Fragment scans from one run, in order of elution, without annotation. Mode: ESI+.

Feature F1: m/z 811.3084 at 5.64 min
798.0075 118
747.9200 99
739.8741 97
647.0964 88
644.9037 101
636.9723 86
625.8533 101
616.0060 112
615.3105 109
614.9752 122
599.8954 103
453.0829 90
452.7487 95
428.6883 110
427.1317 146
426.1399 262
425.1769 114
425.1346 999
406.8752 90
370.6953 112
331.7785 86
292.9606 82
276.8168 84
229.0826 110
216.9099 133
215.0606 114
194.0843 86
130.0899 109

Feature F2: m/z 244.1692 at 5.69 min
244.1673 535
219.8681 83
186.0982 110
184.1022 83
184.0756 65
173.0806 121
172.0742 366
172.0108 66
160.0658 66
159.0658 999
158.0576 180
152.9537 90
145.0535 75
144.0377 85
130.0641 318
118.0544 98

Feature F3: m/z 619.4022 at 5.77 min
558.0151 645
540.9956 108
540.0048 999
538.9202 103
500.2263 100
478.9890 114
477.9888 416
477.0032 105
475.9924 235
474.4513 100
461.0551 125
455.9878 179
415.9741 283
413.9756 126
393.9726 165
353.9503 128
352.9546 128
339.0521 108
335.0282 102
334.0996 102
289.9478 191
268.9455 100
248.9813 165
247.9973 145
156.1042 103
128.9360 102
109.1049 108
93.0585 108

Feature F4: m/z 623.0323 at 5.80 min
623.0320 980
621.4126 107
619.3956 80
602.0263 138
566.6104 94
558.0145 213
541.0138 99
540.0054 999
477.9917 477
476.0000 293
455.9917 117
413.9763 109
394.9637 76
393.9713 211
386.1903 94
351.9628 85
331.9634 133
324.3867 84
309.9486 94
291.9338 96
290.9277 88
289.9466 125
274.9346 146
248.9774 85
243.9324 90
186.9671 97
185.0368 85
158.9662 79

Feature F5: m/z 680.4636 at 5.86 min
680.4622 999
677.4094 367
660.2339 270
623.0118 243
562.9485 362
554.3083 297
549.4935 265
533.0023 308
528.2081 248
508.9697 270
508.9024 259
506.0857 281
471.1407 329
470.8042 270
458.9961 265
454.1962 243
453.1716 292
403.0069 248
377.1375 292
342.1818 405
322.8094 270
314.8728 254
295.2207 248
266.9997 281
241.1798 265
231.0968 232
177.1323 389
172.9924 302

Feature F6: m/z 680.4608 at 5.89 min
680.4619 999
643.1579 284
625.1719 251
622.1387 240
578.1121 246
576.5376 267
549.1440 229
534.0675 251
525.0148 235
507.0207 262
490.9908 344
453.1969 224
437.2003 311
424.5085 257
423.2602 344
409.9322 289
351.0490 371
332.9199 322
304.8166 322
289.0101 240
278.8909 289
277.0482 240
274.9874 262
264.1198 251
229.0043 295
149.0112 355
131.0006 300
115.0349 229

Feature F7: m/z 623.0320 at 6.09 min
623.0344 999
558.0151 333
542.0095 85
541.0026 95
540.0096 661
534.0722 86
478.9772 83
477.9898 195
475.9944 261
455.9843 183
438.1933 101
437.1915 173
436.9843 122
415.9729 209
413.9742 122
393.9697 180
352.9735 83
333.9410 86
327.0449 89
310.0168 99
284.8818 84
274.8918 106
269.9442 130
259.9944 81
257.9630 81
243.9415 89
207.1041 93
185.9463 81

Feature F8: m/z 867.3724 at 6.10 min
845.5162 26
780.0333 29
639.4429 37
607.9753 29
605.5417 26
603.5378 23
573.2775 25
557.9696 31
500.3156 23
457.1924 25
456.1758 30
455.2857 22
455.1684 135
454.1689 255
453.3433 27
453.2816 24
453.2307 32
453.1667 999
452.7147 35
439.1892 23
437.2005 102
378.9658 32
307.3694 34
305.0284 23
219.0376 22
215.2705 24
151.0053 24
129.8270 27

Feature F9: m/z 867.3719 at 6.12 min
756.9380 45
717.0024 37
684.0891 43
624.9976 34
602.8489 36
578.4146 37
575.3588 46
552.3392 49
481.9716 46
457.0685 37
456.1850 37
456.1510 62
456.0703 42
455.2302 34
455.1717 98
454.1694 310
453.2614 49
453.1648 999
440.8237 51
437.2285 57
437.1923 140
406.8952 40
390.6558 51
374.0129 34
369.1846 44
298.8727 53
267.1554 46
208.9187 34

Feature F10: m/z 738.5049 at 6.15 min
738.5078 999
722.5062 126
702.2338 133
654.2657 133
645.0087 138
644.0072 343
592.9380 131
551.0786 126
532.0936 126
479.0130 151
438.2028 126
437.1947 343
414.4116 141
389.0427 151
366.1772 133
361.8271 136
332.1512 184
326.1860 156
288.9186 131
245.1412 136
208.1437 128
200.9031 144
184.0674 144
175.1324 133
172.9871 138
133.0884 131
130.9937 159
120.0802 146

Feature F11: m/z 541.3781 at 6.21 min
273.2026 200
272.2002 999
271.1880 118
270.2300 24
270.1834 539

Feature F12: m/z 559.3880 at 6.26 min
523.2357 59
495.3039 57
489.1120 64
446.9721 70
358.0900 70
292.1578 105
289.2015 198
288.3617 61
288.1951 999
287.9939 84
285.2007 74
284.9423 66
274.2078 99
273.2596 57
273.2028 152
272.1993 910
271.1884 65
270.2350 68
270.1860 185
268.9555 64
228.9833 68
214.9702 75
192.1699 85
176.8599 64
164.9209 71
162.0538 136
160.0708 62
96.9217 66

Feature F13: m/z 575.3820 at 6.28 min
559.0172 102
530.0829 128
493.0191 98
462.6874 161
456.0538 98
452.2496 128
446.3170 102
434.0099 117
424.8977 111
420.8304 104
410.8665 109
410.2422 111
373.2256 122
371.2313 111
369.1582 113
357.1449 104
334.9652 132
307.2196 117
303.3088 111
289.1983 211
288.1955 999
259.0849 113
242.2863 135
228.9772 96
192.1313 128
102.0870 98
93.0624 130
86.0964 135

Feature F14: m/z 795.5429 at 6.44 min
795.5400 999
735.0262 104
732.9880 80
730.1892 127
719.2989 118
713.0322 90
700.0393 108
674.1744 87
672.4619 87
664.9209 106
658.1158 80
611.8487 104
611.4554 108
608.2693 122
571.0616 94
550.1974 113
523.3764 90
439.8479 90
430.1217 94
414.2743 92
379.1166 94
364.9688 94
335.9081 97
325.0097 80
266.0293 94
234.1864 148
176.1362 99
175.1299 167

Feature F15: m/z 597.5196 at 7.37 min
595.3893 523
579.5156 80
562.9018 85
445.2973 111
403.1708 80
395.9114 83
385.1908 80
342.2854 81
324.2642 89
323.2703 135
320.2285 127
319.2227 999
318.2028 80
301.1396 366
245.1167 94
209.1835 81
200.0056 81
168.0038 89
159.0990 89
159.0589 124
151.1178 91
148.1173 94
144.0711 83
139.1485 97
116.0799 99
115.0839 279
92.8822 80
87.0398 92

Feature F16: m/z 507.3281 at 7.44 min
507.3268 999
487.2934 143
461.2476 114
459.3412 128
451.2736 110
421.2179 128
411.0801 157
362.6749 155
361.2189 121
342.2097 121
338.8877 116
326.8364 125
270.1990 130
263.1257 161
252.0555 116
244.8614 110
225.1431 112
216.8630 123
171.0656 116
163.1133 137
162.9407 148
156.0720 121
149.1302 110
135.0011 125
127.0335 146
116.0777 143
112.0482 161
95.0791 116

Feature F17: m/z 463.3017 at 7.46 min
463.3008 999
444.2742 98
439.7021 96
430.3734 89
377.1911 89
358.3119 138
337.1569 138
335.1763 113
311.0187 93
292.0800 111
288.8615 107
286.1044 145
286.0708 125
255.9969 85
229.0645 105
221.0221 156
203.1042 109
199.0956 120
186.9669 78
180.9038 102
171.0617 136
164.9796 85
157.0446 87
125.0940 122
124.0047 125
99.0588 120
94.0738 149
80.9465 96

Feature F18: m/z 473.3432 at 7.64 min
473.3421 999
471.3990 127
470.4499 97
440.2518 82
438.2350 100
430.1005 102
415.2697 245
413.2670 91
410.3181 91
358.8120 113
358.1194 97
357.1458 100
347.9529 136
296.2390 97
259.1741 100
256.2573 165
218.9726 129
214.9320 109
214.2069 116
211.0878 120
201.1623 95
184.9931 129
184.0695 72
181.0854 122
144.9239 113
132.0789 138
129.0081 88
106.0308 122

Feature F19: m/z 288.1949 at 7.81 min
288.1916 638
286.1765 305
204.0658 171
203.0929 140
202.0845 148
199.0592 115
196.0973 193
191.1846 176
189.0698 115
188.0718 414
187.0811 112
186.0871 134
186.0564 999
176.1416 118
176.0598 325
175.0618 775
174.0530 143
171.1125 123
147.0672 134
146.0554 204
145.0917 151
145.0630 129
144.0997 148
140.0457 157
139.0031 134
105.0670 129
93.0566 129
62.8894 199

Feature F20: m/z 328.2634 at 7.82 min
328.2623 999
326.2451 112
256.1713 27
242.1519 28
228.1350 39
226.1166 30
221.1314 25
214.1212 80
187.0947 24
186.0908 65
185.0837 63
184.0715 153
177.0371 26
175.0615 30
173.0777 41
172.0757 255
168.0835 24
161.1062 25
160.0718 96
159.0668 262
151.8836 25
147.0787 26
146.0943 26
141.0189 24
137.1298 30
130.0621 30
120.0433 23
92.0621 33

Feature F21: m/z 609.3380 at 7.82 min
609.3386 999
607.3971 84
534.1733 74
467.3705 69
453.2309 92
427.4215 89
426.3991 106
404.2809 94
404.2050 99
383.1606 79
373.1795 76
369.1670 81
324.2576 76
323.2668 65
317.2087 116
311.2536 82
309.2473 69
308.1924 107
299.2545 82
271.1114 67
252.8451 89
252.1091 76
184.0703 101
138.0531 84
137.0669 67
123.0766 96
116.0734 71
104.1019 114

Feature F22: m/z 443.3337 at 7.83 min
443.3344 999
434.7267 65
368.9979 66
366.3335 66
361.0565 66
341.3210 160
340.3245 72
330.3317 62
329.1693 46
287.1578 67
285.2610 56
284.2633 63
283.2557 127
256.0223 39
239.1036 66
168.0088 56
144.0424 56
123.0808 56
102.0930 74

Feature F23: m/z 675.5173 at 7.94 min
592.4634 115
511.3442 146
508.9960 97
473.6633 117
378.3231 101
378.2633 257
377.2639 498
339.2606 95
324.2527 101
323.2449 176
322.2449 146
321.2392 999
319.9616 131
303.1605 101
291.9913 113
275.7556 99
264.3036 107
239.7403 97
236.1707 115
227.1696 101
219.1344 140
185.0715 103
184.8228 133
184.0722 93
154.0864 97
139.8385 121
136.0747 121
121.0996 101

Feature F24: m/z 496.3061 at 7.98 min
437.3247 76
435.8834 70
376.3231 106
371.3190 63
329.1438 82
294.9985 62
277.8261 76
270.2412 87
262.8966 85
262.7999 66
261.2554 60
261.2136 79
261.1694 163
260.1644 999
243.9940 81
229.0251 70
213.1464 112
212.9607 71
175.1508 74
175.0666 68
174.0554 66
165.0483 93
162.0575 89
141.0754 90
140.0690 68
137.0924 87
137.0458 76
121.0953 62

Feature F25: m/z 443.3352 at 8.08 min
443.3332 999
424.3277 78
400.2336 87
399.2479 103
361.2145 103
341.1782 84
339.2715 126
320.2426 178
309.1594 139
293.7603 120
285.1498 168
264.2645 149
255.1193 226
247.0652 126
188.9179 217
184.0722 200
174.9850 162
141.1226 145
81.0680 178

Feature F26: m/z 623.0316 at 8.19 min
623.0303 999
602.0262 104
558.0187 245
540.1252 83
540.0701 131
540.0062 624
534.4025 74
497.0036 75
494.0078 76
477.9841 342
475.9809 132
455.9895 216
426.8911 85
415.9694 181
413.9768 164
393.9693 83
353.9592 92
351.9557 105
336.9397 79
331.9467 113
311.9410 78
307.2332 74
289.9427 137
282.2738 78
268.9896 74
159.9499 81
131.0802 74
123.9899 86

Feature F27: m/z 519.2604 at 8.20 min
519.2579 999
517.4309 77
517.3621 132
516.3327 77
501.2631 89
491.0741 111
482.3015 84
478.3170 95
428.3833 91
421.2787 79
387.2685 100
364.1677 75
363.2275 93
363.1654 97
352.9583 102
344.2143 98
331.1810 88
307.1109 104
278.2205 105
251.0432 154
242.2861 80
241.8346 93
239.1310 116
239.0821 79
231.1721 84
167.0309 75
161.1262 102
140.0620 107

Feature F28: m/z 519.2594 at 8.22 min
519.2585 999
517.3631 102
508.8886 39
473.3651 68
463.0848 79
430.2574 63
420.2349 85
411.2894 99
390.8012 52
365.1736 54
364.1775 71
364.0918 41
363.1745 63
362.7390 52
361.8876 74
345.1038 55
344.2512 55
322.8628 58
308.1154 75
282.8318 68
260.1609 71
252.0395 83
251.0495 105
211.0273 104
192.9337 85
161.0909 39
157.0842 71
151.0809 104

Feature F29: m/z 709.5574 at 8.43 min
707.4151 34
689.0738 31
573.4877 59
566.5904 31
549.4791 36
483.1157 37
451.2225 31
383.3396 31
381.2903 57
380.2863 220
379.2820 661
378.9770 38
378.3620 31
377.1642 39
355.2790 42
354.2681 301
354.1045 31
353.3730 33
353.3393 33
353.2656 999
351.1432 34
299.7118 36
234.2531 30
194.2448 33
185.0743 31
184.0712 112
149.1349 35
110.1268 41

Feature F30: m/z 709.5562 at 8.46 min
707.3365 47
479.3825 48
415.2292 49
413.2224 44
391.2373 44
381.0123 50
380.2819 308
379.2799 999
355.2656 55
354.2714 413
353.3429 58
353.3070 105
353.2661 982
353.2214 50
351.2454 69
351.1305 48
349.2647 54
341.2002 53
321.0720 43
321.0043 46
316.9923 59
309.2922 44
293.2018 59
245.0321 47
199.1262 59
184.0714 104
97.0958 50
83.9007 48

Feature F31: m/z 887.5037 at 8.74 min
885.5566 115
885.5163 99
854.2261 110
849.3991 99
711.5255 103
628.5428 119
603.5181 135
541.2396 99
459.1281 97
448.2423 126
373.0488 99
340.2869 112
326.2742 646
325.2713 909
311.2569 999
305.2158 99
286.0001 119
284.0264 110
283.0541 119
283.0178 376
280.8230 149
167.1673 133
150.1393 133
148.1535 101
125.9469 97
125.0828 106
111.1180 149
111.0781 151

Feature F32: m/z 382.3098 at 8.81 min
382.3068 999
335.3542 108
326.2146 100
324.3324 80
300.2282 84
296.3315 84
266.2755 94
265.2580 75
254.3009 84
242.1530 92
237.1126 114
228.1385 126
217.0941 128
214.1226 204
186.0860 171
184.0730 194
174.0842 120
173.0864 94
172.0741 308
161.0934 135
160.0656 106
159.0681 340
142.9492 71
131.0255 106
120.0542 169
109.0987 118
109.0613 96
97.0782 130

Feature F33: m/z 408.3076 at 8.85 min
367.2435 205
341.1604 216
322.0314 221
278.1546 221
265.2680 200
264.2697 652
251.2293 231
250.1730 515
240.1006 205
221.1404 315
212.2045 321
206.1501 289
195.0909 289
192.1285 216
184.0723 999
183.0141 231
182.0851 489
181.0883 268
180.9038 300
180.1746 373
164.1049 337
155.0134 247
150.0883 463
147.1149 337
136.0727 231
124.9964 494
110.0164 294
94.0739 368

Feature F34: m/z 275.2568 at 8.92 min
258.1418 166
229.1021 128
228.0999 195
217.0972 118
215.0908 106
214.0909 104
212.2362 102
201.0667 124
200.0700 267
199.0598 145
189.0685 110
188.0704 280
186.0526 143
178.0409 100
177.0688 124
176.0701 104
175.0618 999
174.0525 191
163.0574 99
147.0631 199
146.1039 104
146.0586 222
118.0651 114
106.0821 116
105.0242 128
104.0486 128
56.9002 102
50.9761 141

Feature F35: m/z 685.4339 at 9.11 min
685.4363 999
683.5959 135
568.3998 130
561.3729 132
557.3593 155
553.3375 145
469.3561 188
417.2413 150
407.1919 135
405.3433 137
401.1892 140
383.3084 132
335.2090 132
327.2253 130
301.1661 137
291.2156 186
288.8445 180
275.2050 188
229.1457 160
209.1862 130
188.1185 150
184.0721 147
169.0281 130
168.0062 147
164.0031 127
153.0766 130
135.1027 137
117.0883 160

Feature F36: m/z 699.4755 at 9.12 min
697.6188 102
684.6046 98
681.4459 85
605.5564 119
603.5427 166
549.5728 105
528.1990 102
459.2858 111
416.3201 118
416.1903 106
413.3079 84
398.2981 97
381.2951 110
314.2417 100
285.2577 89
282.1405 102
259.1713 111
244.1638 93
242.2804 90
215.1478 89
211.0939 87
184.0727 999
176.1336 84
175.1273 114
155.1767 87
133.0864 122
119.0934 89
113.0986 98

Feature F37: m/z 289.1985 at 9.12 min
289.1987 136
244.1371 54
242.1193 88
230.1217 72
214.0908 58
204.1282 57
204.0941 85
203.0872 85
190.0730 57
189.0985 60
189.0705 103
188.0692 229
187.0544 234
183.0464 70
176.0625 131
175.0617 999
174.0493 79
161.0506 73
159.0686 64
155.0604 93
148.1220 58
148.0664 73
147.0662 381
146.0546 65
133.0541 82
122.8430 65
121.0867 77
93.0587 62

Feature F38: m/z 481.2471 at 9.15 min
481.2502 999
459.2985 64
441.2985 155
435.1909 65
425.1880 132
402.3048 86
397.0392 74
357.2777 66
317.2158 66
304.9763 79
283.2635 86
243.1404 76
235.0465 74
228.2348 83
226.9483 66
219.2112 68
211.1516 61
203.1835 81
201.1569 66
182.0660 99
166.9977 69
158.0750 102
138.1279 65
122.1016 74
107.0878 60
101.0671 60
99.9213 61
91.0558 66

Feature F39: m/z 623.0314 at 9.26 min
623.0301 999
602.0182 110
559.0161 124
558.0170 206
540.0084 796
504.3163 91
477.9918 329
476.9788 104
475.9907 311
457.9841 147
455.9856 159
415.9703 150
413.9756 179
410.4677 96
393.9712 272
373.9575 115
371.9782 105
353.9630 99
351.9631 199
331.9544 220
291.9780 92
290.9289 96
290.0024 113
289.9451 97
282.2740 93
264.2676 186
259.7700 108
141.0023 103

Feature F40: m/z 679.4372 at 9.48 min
679.4379 999
677.4613 150
677.4153 232
631.3847 116
608.3975 190
582.3893 169
537.5549 118
537.4695 112
536.4711 165
535.4762 298
505.3535 207
491.3349 228
426.3162 122
425.2128 129
423.1922 165
409.2277 158
381.2134 144
331.2062 112
322.2522 118
319.2719 112
280.3000 127
262.2555 135
233.2228 139
150.0905 127
149.1335 131
138.0927 118
131.8620 158
87.0396 175

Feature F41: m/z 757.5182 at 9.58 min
757.5251 256
755.0641 151
754.5407 225
753.5756 139
715.4318 131
661.6034 184
619.5211 244
588.9808 177
515.3256 177
419.2904 129
360.2524 158
358.7862 139
349.2711 143
345.7137 146
273.1840 141
244.1673 165
233.1694 351
215.1364 184
186.1221 301
185.0758 131
184.0723 999
175.1295 332
173.1180 143
157.1193 182
157.0969 134
117.0905 335
115.0712 296
56.0814 134

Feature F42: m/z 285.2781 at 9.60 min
244.1153 46
230.0795 45
203.0956 48
202.0865 104
201.0852 50
200.0716 57
196.0710 48
189.0708 45
188.1092 55
188.0679 354
187.0543 193
186.0927 45
186.0537 999
176.0666 94
175.0615 901
174.0529 61
170.0790 60
162.0537 51
159.0653 45
147.0638 111
146.0581 184
144.0782 51
141.1251 47
132.0464 53
128.0527 48
123.1141 48
118.0617 49
88.0012 51

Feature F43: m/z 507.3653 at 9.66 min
507.3665 999
505.3366 214
505.2630 109
504.2759 112
490.3521 136
458.2871 134
447.3546 109
447.2747 123
433.1901 154
421.3319 112
382.3437 114
358.7520 114
358.1499 109
337.3413 125
316.1615 143
314.2768 132
304.7748 129
302.1500 114
256.2544 120
251.1239 152
235.9296 109
217.1528 134
191.1020 123
185.8866 118
135.1073 118
132.0973 118
121.1002 129
109.1038 205

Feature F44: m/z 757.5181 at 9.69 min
757.5130 175
755.4528 135
754.8130 120
723.5600 120
719.5018 131
663.6147 141
658.6058 123
657.5808 141
618.5199 137
617.5503 116
559.4640 116
414.2583 118
355.2256 127
331.2248 160
309.1844 112
291.2154 137
286.1751 185
273.1841 152
229.1383 135
216.1464 175
186.1199 345
185.0745 179
184.0725 999
157.1004 158
139.1016 129
133.0954 114
118.0912 397
117.0941 145

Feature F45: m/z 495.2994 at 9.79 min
495.2982 999
493.5453 141
493.3816 145
478.3875 93
460.4500 91
447.4435 89
444.8109 123
432.2686 113
409.2205 87
396.4258 87
373.3219 104
307.2860 104
289.7814 110
277.2636 95
270.8627 117
256.2602 119
244.9051 91
242.1164 89
209.0714 124
195.1160 98
184.0726 145
162.0842 134
133.1024 104
95.0831 98
91.0521 117
84.0813 97
79.0759 104
65.9916 108

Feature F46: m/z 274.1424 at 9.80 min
274.1424 109
256.1353 64
228.0976 99
215.0823 79
214.1287 52
214.0838 172
201.0688 55
200.1348 63
200.0669 138
188.0710 223
178.0493 65
176.0690 100
175.0612 999
174.0519 66
172.0719 50
171.0630 51
168.0820 97
147.0663 330
146.0587 244
144.0878 48
133.0495 53
132.0418 120
129.0372 66
118.0645 48
115.0498 47
95.0849 60
63.9946 70
57.0127 65

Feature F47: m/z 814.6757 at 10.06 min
676.6132 104
635.6064 102
634.6147 84
629.5389 68
617.5955 67
616.5948 211
591.4924 73
577.5118 136
445.3368 77
371.2238 75
335.2564 84
282.2775 73
273.2005 78
264.2675 245
247.2406 68
233.1706 67
215.1452 94
190.9978 88
185.0768 137
184.0725 999
175.1364 76
157.0969 75
146.9775 69
137.1345 85
117.0900 160
86.0928 83
79.9445 76
77.0560 70

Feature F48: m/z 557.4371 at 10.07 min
557.4415 999
555.5650 183
554.5754 128
548.3202 128
540.4355 147
536.5330 123
518.3273 123
515.3807 169
515.3278 128
513.3520 228
483.3741 147
427.1916 138
401.2213 128
355.2031 164
353.2502 133
299.2719 157
280.3238 133
275.1227 135
250.2441 138
236.2414 130
199.1237 180
151.1471 119
139.0711 176
135.1028 147
120.0608 161
109.0971 161
98.9816 119
89.0618 123

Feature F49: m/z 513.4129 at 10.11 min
513.4108 999
511.4847 98
492.5648 98
473.3094 125
471.3394 111
457.2799 138
382.7950 104
373.1182 121
355.3530 110
336.8057 125
321.1296 119
318.7863 96
283.2639 263
274.9447 90
256.2651 211
256.2260 96
255.2088 86
255.1262 98
253.2626 106
242.2741 100
228.2229 115
222.8613 102
195.0910 98
189.1725 104
184.8772 86
177.1218 123
167.1699 125
111.1138 127

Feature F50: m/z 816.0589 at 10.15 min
816.0495 419
813.6314 240
812.5502 267
797.6575 240
796.7062 179
796.6588 273
675.6370 237
674.6085 255
618.5114 179
616.6004 380
578.5138 216
577.5267 392
560.5460 185
473.2144 197
430.9675 203
302.2090 200
284.7041 203
264.2698 206
233.1802 370
229.1458 200
215.1423 398
203.1440 213
186.1254 644
185.0763 179
184.0732 999
175.1352 389
157.1044 179
117.0895 231

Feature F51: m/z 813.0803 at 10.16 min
810.5942 221
796.6681 430
707.4648 159
634.6155 261
616.6071 219
577.5276 199
521.4276 162
506.3529 179
465.3444 174
450.7250 154
447.2898 206
438.3153 174
377.2458 249
349.2613 244
332.2531 169
291.2137 281
273.1883 194
272.2124 157
264.1814 164
244.1658 259
229.1418 316
216.9421 159
186.1220 450
184.0716 999
177.1165 179
175.1334 393
124.9962 179
117.0904 415

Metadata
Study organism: Homo sapiens
Instrument: maXis
Preparation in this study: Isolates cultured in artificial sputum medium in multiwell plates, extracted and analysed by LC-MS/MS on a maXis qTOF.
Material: culture
Medium: artificial sputum medium
Project: CF Strains ASM Media
Accession: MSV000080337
